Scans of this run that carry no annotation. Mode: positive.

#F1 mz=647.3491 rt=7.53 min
MAJOR (over 40%):
337.102 / 527.385
MODERATE (10 to 40%):
365.142 / 307.728 / 561.360 / 312.194 / 601.928 / 283.202 / 288.159 / 155.092 / 483.378 / 509.832 / 600.884 / 644.885 / 368.262 / 564.827 / 105.004 / 149.019

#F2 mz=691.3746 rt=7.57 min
MAJOR (over 40%):
691.364
MODERATE (10 to 40%):
571.419 / 611.471 / 680.979 / 689.493
MINOR (up to 10%):
681.475 / 347.251 / 333.211 / 470.316 / 572.417 / 221.128 / 117.091 / 265.166 / 451.312 / 587.410 / 319.764 / 169.189 / 177.111

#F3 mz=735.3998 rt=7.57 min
MAJOR (over 40%):
735.396
MODERATE (10 to 40%):
615.442 / 616.452
MINOR (up to 10%):
239.079 / 617.468 / 635.457 / 233.079 / 371.826 / 436.301 / 285.287 / 411.309 / 495.324 / 640.409 / 249.092 / 291.065 / 366.136 / 675.958 / 142.939

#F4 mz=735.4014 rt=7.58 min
MAJOR (over 40%):
615.445 / 634.455 / 633.448
MODERATE (10 to 40%):
655.497 / 616.456 / 656.515 / 635.473 / 146.090 / 720.512 / 141.113 / 732.715 / 175.139 / 214.148 / 221.069 / 261.200 / 95.084 / 164.916 / 283.110

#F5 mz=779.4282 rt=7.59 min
MAJOR (over 40%):
779.420
MODERATE (10 to 40%):
659.473 / 679.490 / 660.474
MINOR (up to 10%):
629.612 / 125.098 / 415.262 / 239.088 / 301.136 / 349.949 / 701.510 / 234.888 / 373.269 / 661.482 / 681.489 / 615.437 / 287.146 / 699.522

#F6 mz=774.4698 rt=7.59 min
MAJOR (over 40%):
677.480
MODERATE (10 to 40%):
678.484
MINOR (up to 10%):
256.176 / 771.451 / 441.696 / 659.465 / 277.092 / 415.792 / 137.059 / 233.071 / 328.266 / 677.331 / 679.491 / 699.524

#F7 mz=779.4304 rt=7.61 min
MAJOR (over 40%):
659.467 / 660.471
MODERATE (10 to 40%):
707.200 / 728.663 / 483.357 / 365.132 / 479.333 / 774.834 / 329.296 / 571.404 / 679.505 / 777.498 / 777.853 / 125.056 / 145.097 / 373.092 / 465.289 / 195.063

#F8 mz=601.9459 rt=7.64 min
MAJOR (over 40%):
601.941
MODERATE (10 to 40%):
598.477 / 593.415 / 592.930 / 593.920 / 599.488 / 441.225 / 313.273 / 600.348 / 365.134 / 102.066 / 261.120 / 596.894 / 499.274 / 524.298 / 307.009 / 595.865 / 599.627

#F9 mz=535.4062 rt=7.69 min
MAJOR (over 40%):
535.402
MODERATE (10 to 40%):
526.888 / 527.394 / 529.367 / 337.109
MINOR (up to 10%):
527.887 / 528.387 / 371.096 / 181.000 / 342.694 / 414.763 / 361.736 / 276.170 / 371.232 / 372.095 / 375.191 / 386.053 / 478.040

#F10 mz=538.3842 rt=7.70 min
MAJOR (over 40%):
538.380 / 535.903 / 535.399 / 526.885
MODERATE (10 to 40%):
536.404 / 527.384 / 529.367 / 527.888 / 133.088 / 124.080 / 535.341 / 530.865 / 414.773 / 386.307 / 177.110 / 535.520 / 501.343 / 529.865

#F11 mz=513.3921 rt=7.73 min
MAJOR (over 40%):
513.387 / 504.874
MODERATE (10 to 40%):
505.377 / 507.357 / 505.872 / 269.288 / 507.853
MINOR (up to 10%):
243.153 / 495.457 / 508.374 / 225.258 / 363.781 / 429.810 / 496.404 / 509.369 / 232.127 / 393.246 / 123.052

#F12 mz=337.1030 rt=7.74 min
MAJOR (over 40%):
337.104
MINOR (up to 10%):
128.955 / 301.706 / 271.875

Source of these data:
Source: Homo sapiens
Acquired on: maXis
Sample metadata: material: skin swab
Dataset: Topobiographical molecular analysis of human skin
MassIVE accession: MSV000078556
